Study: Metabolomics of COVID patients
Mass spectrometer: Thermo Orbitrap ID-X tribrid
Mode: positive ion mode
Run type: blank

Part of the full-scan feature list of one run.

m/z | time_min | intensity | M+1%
132.958 | 9.45 | 2.6e6 | -
118.964 | 9.45 | 9.0e5 | -
205.086 | 9.45 | 1.7e5 | -
116.948 | 9.46 | 1.5e6 | -
104.948 | 9.46 | 1.1e6 | -
133.035 | 9.46 | 1.0e6 | -
119.987 | 9.46 | 4.6e5 | -
90.949 | 9.46 | 2.5e5 | -
144.992 | 9.46 | 2.4e5 | -
163.973 | 9.46 | 1.4e5 | -
149.012 | 9.47 | 8.8e5 | -
134.997 | 9.47 | 5.8e5 | -
149.961 | 9.47 | 1.5e6 | -
129.030 | 9.47 | 4.9e5 | -
132.958 | 9.48 | 2.6e6 | -
106.964 | 9.48 | 1.8e6 | -
169.086 | 9.49 | 1.6e5 | -
117.971 | 9.50 | 7.3e5 | -
104.948 | 9.51 | 1.1e6 | -
141.003 | 9.51 | 1.8e5 | -
132.958 | 9.51 | 2.7e6 | -
120.979 | 9.51 | 2.1e6 | -
152.969 | 9.51 | 1.0e6 | -
89.961 | 9.51 | 8.0e5 | -
123.003 | 9.51 | 5.7e5 | -
127.035 | 9.52 | 9.8e5 | -
120.102 | 9.52 | 3.8e5 | -
166.985 | 9.53 | 2.5e6 | -
149.961 | 9.53 | 1.4e6 | -
205.086 | 9.53 | 1.7e5 | -
106.964 | 9.54 | 1.8e6 | -
144.981 | 9.54 | 3.1e5 | -
134.997 | 9.55 | 5.5e5 | -
88.969 | 9.55 | 1.6e6 | -
152.969 | 9.56 | 1.0e6 | -
119.019 | 9.56 | 5.7e5 | -
119.987 | 9.56 | 4.7e5 | -
119.982 | 9.56 | 1.9e5 | -
117.971 | 9.57 | 7.7e5 | -
155.030 | 9.57 | 3.3e5 | -
205.086 | 9.57 | 1.7e5 | -
163.980 | 9.57 | 1.7e5 | -
102.970 | 9.57 | 4.9e5 | -
163.980 | 9.57 | 2.2e5 | -
116.988 | 9.59 | 1.6e5 | -
169.086 | 9.59 | 1.4e5 | -
214.918 | 9.59 | 1.6e5 | -
122.975 | 9.60 | 7.3e5 | -
163.981 | 9.60 | 1.7e5 | -
119.019 | 9.63 | 6.3e5 | -
88.969 | 9.63 | 1.5e6 | -
134.997 | 9.63 | 6.0e5 | -
181.084 | 9.63 | 1.9e5 | -
106.964 | 9.64 | 1.8e6 | -
117.971 | 9.64 | 6.8e5 | 7
104.964 | 9.65 | 2.4e6 | -
88.969 | 9.65 | 1.4e6 | 3
104.948 | 9.65 | 1.0e6 | -
162.992 | 9.68 | 2.9e5 | -
89.961 | 9.69 | 7.4e5 | -
118.964 | 9.70 | 9.4e5 | -
122.975 | 9.70 | 6.4e5 | -
134.997 | 9.70 | 5.7e5 | -
169.086 | 9.70 | 1.8e5 | -
106.964 | 9.72 | 1.8e6 | -
183.102 | 9.72 | 1.4e5 | -
169.086 | 9.74 | 1.9e5 | -
183.136 | 9.76 | 7.4e5 | 12
118.964 | 9.76 | 9.0e5 | -
70.981 | 9.77 | 1.1e6 | -
122.975 | 9.77 | 7.5e5 | -
134.997 | 9.77 | 6.6e5 | -
103.007 | 9.77 | 1.5e5 | -
149.012 | 9.78 | 9.7e5 | -
104.948 | 9.78 | 9.1e5 | -
88.991 | 9.78 | 1.8e5 | -
134.997 | 9.79 | 5.3e5 | -
327.142 | 9.79 | 1.8e5 | -
207.136 | 9.79 | 1.8e5 | -
133.035 | 9.80 | 1.8e6 | -
120.979 | 9.80 | 2.2e6 | -
118.964 | 9.80 | 9.7e5 | -
104.964 | 9.82 | 1.8e6 | -
169.086 | 9.83 | 2.5e5 | -
200.165 | 9.83 | 2.4e5 | -
133.035 | 9.84 | 1.9e6 | -
106.964 | 9.84 | 1.6e6 | -
141.050 | 9.84 | 1.4e5 | -
119.019 | 9.86 | 7.9e5 | -
132.958 | 9.88 | 3.4e6 | -
104.948 | 9.90 | 7.6e5 | -
104.964 | 9.90 | 1.3e6 | -
205.086 | 9.92 | 1.6e5 | -
237.149 | 9.92 | 1.5e5 | -
246.243 | 9.93 | 5.0e5 | 15
134.997 | 9.93 | 4.8e5 | -
106.964 | 9.94 | 1.4e6 | -
104.964 | 9.94 | 1.2e6 | -
88.969 | 9.94 | 1.1e6 | 3
241.030 | 9.94 | 1.8e5 | -
183.102 | 9.94 | 1.7e5 | -
70.981 | 9.95 | 8.1e5 | -
104.948 | 9.95 | 6.9e5 | -
162.991 | 9.96 | 1.9e5 | -
219.048 | 9.96 | 5.1e5 | 10
205.086 | 9.97 | 1.4e5 | -
104.948 | 9.98 | 6.3e5 | -
236.072 | 10.00 | 1.9e5 | -
118.944 | 10.04 | 3.3e5 | -
169.086 | 10.04 | 3.1e5 | -
133.035 | 10.05 | 1.9e6 | -
281.999 | 10.07 | 2.1e5 | -
118.964 | 10.07 | 8.2e5 | -
303.981 | 10.07 | 2.1e5 | -
205.086 | 10.07 | 1.5e5 | -
162.991 | 10.07 | 1.4e5 | -
118.944 | 10.09 | 4.2e5 | -
202.932 | 10.09 | 1.4e5 | -
212.165 | 10.09 | 2.1e5 | -
214.180 | 10.11 | 5.1e5 | 14
268.188 | 10.11 | 1.7e5 | -
133.035 | 10.11 | 2.4e6 | -
216.196 | 10.13 | 2.1e5 | -
179.104 | 10.13 | 1.6e5 | -
118.964 | 10.14 | 8.3e5 | -
104.948 | 10.14 | 7.4e5 | -
139.112 | 10.14 | 3.4e5 | -
119.019 | 10.15 | 9.5e5 | -
118.944 | 10.15 | 4.3e5 | -
299.147 | 10.15 | 5.2e5 | -
135.081 | 10.16 | 3.0e5 | -
169.086 | 10.16 | 2.9e5 | -
163.977 | 10.17 | 2.9e6 | -
106.964 | 10.17 | 1.5e6 | -
88.969 | 10.17 | 1.1e6 | -
122.975 | 10.17 | 8.2e5 | -
70.981 | 10.17 | 7.0e5 | -
230.248 | 10.17 | 4.6e5 | 16
290.269 | 10.17 | 1.8e5 | -
232.191 | 10.17 | 1.8e5 | -
373.183 | 10.17 | 1.7e5 | -
209.154 | 10.17 | 1.5e5 | -
255.156 | 10.17 | 1.4e5 | -
245.078 | 10.19 | 1.4e6 | 13
104.964 | 10.19 | 8.1e5 | -
215.164 | 10.19 | 2.3e5 | -
223.097 | 10.19 | 2.0e5 | -
197.117 | 10.19 | 1.6e5 | -
177.055 | 10.19 | 5.1e5 | -
90.949 | 10.19 | 2.6e5 | -
102.970 | 10.19 | 1.9e5 | -
151.148 | 10.19 | 1.5e5 | -
441.209 | 10.19 | 1.5e5 | -
169.086 | 10.20 | 3.4e5 | -
369.188 | 10.20 | 1.9e5 | -
106.964 | 10.21 | 1.7e6 | -
88.969 | 10.21 | 1.4e6 | -
304.300 | 10.21 | 1.1e6 | 25
277.141 | 10.21 | 6.6e5 | 15
88.953 | 10.21 | 6.4e5 | -
399.199 | 10.21 | 3.4e5 | 22
116.984 | 10.21 | 2.6e5 | -
339.114 | 10.21 | 2.4e5 | -
415.231 | 10.21 | 1.5e5 | -
180.136 | 10.21 | 1.5e6 | 9
255.159 | 10.21 | 8.9e5 | 16
441.246 | 10.21 | 2.1e5 | -
226.180 | 10.22 | 1.1e6 | 15
213.146 | 10.22 | 9.1e5 | -
244.191 | 10.22 | 7.3e5 | 16
256.191 | 10.22 | 1.5e5 | -
447.293 | 10.22 | 1.5e5 | -
266.173 | 10.23 | 5.1e5 | -
193.159 | 10.23 | 3.2e5 | -
312.149 | 10.23 | 2.5e5 | -
175.148 | 10.23 | 2.1e5 | -
225.149 | 10.23 | 1.7e5 | -
133.962 | 10.23 | 1.5e5 | -
282.204 | 10.24 | 3.4e6 | 16
106.964 | 10.24 | 1.8e6 | -
250.178 | 10.24 | 1.2e6 | 16
302.305 | 10.24 | 7.2e5 | 16
243.196 | 10.24 | 6.1e5 | 20
211.169 | 10.24 | 4.7e5 | -
179.107 | 10.24 | 3.2e5 | -
205.086 | 10.24 | 1.9e5 | -
296.171 | 10.24 | 1.7e5 | -
242.211 | 10.24 | 1.5e5 | -
150.969 | 10.25 | 4.1e5 | -
195.138 | 10.25 | 3.5e5 | -
307.097 | 10.25 | 2.5e5 | -
330.121 | 10.25 | 2.0e5 | -
455.225 | 10.25 | 2.0e5 | -
338.167 | 10.25 | 1.9e5 | -
237.149 | 10.25 | 1.8e5 | -
88.953 | 10.25 | 7.2e5 | -
279.093 | 10.25 | 5.9e5 | -
241.141 | 10.25 | 4.0e5 | -
427.267 | 10.25 | 2.5e5 | -
341.157 | 10.26 | 5.7e5 | 19
